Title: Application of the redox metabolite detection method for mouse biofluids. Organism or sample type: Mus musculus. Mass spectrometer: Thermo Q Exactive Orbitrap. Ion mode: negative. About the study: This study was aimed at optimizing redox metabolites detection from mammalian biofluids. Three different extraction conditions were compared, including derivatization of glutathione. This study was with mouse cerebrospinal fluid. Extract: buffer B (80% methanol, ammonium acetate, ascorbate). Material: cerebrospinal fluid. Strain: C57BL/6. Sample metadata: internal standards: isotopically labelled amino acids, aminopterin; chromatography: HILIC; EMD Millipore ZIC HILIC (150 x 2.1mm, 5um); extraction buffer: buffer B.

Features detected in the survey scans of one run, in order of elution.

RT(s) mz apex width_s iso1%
1239 135.971 1.4e5 6 -
1239 222.886 4.4e4 29 -
1239 358.800 4.0e4 17 -
1239 320.835 2.3e4 6 -
1240 276.854 8.4e4 22 -
1240 398.793 4.7e4 21 -
1240 198.906 3.6e4 27 -
1240 262.904 3.1e4 12 -
1240 113.036 1.9e4 35 -
1240 125.061 1.9e4 30 -
1242 306.986 1.5e5 3 -
1242 432.922 1.1e5 3 -
1242 257.982 8.9e4 3 -
1242 416.948 3.3e4 2 -
1242 152.989 2.5e4 6 -
1242 221.182 2.0e4 11 -
1243 234.158 2.1e4 9 -
1246 270.893 3.5e4 20 -
1248 250.919 2.9e4 31 -
1249 257.982 1.2e5 3 -
1249 432.922 9.4e4 3 -
1249 416.948 4.5e4 3 -
1249 364.991 2.0e4 8 -
1254 96.978 5.8e4 11 -
1255 257.982 4.1e4 4 -
1255 396.961 3.8e4 4 -
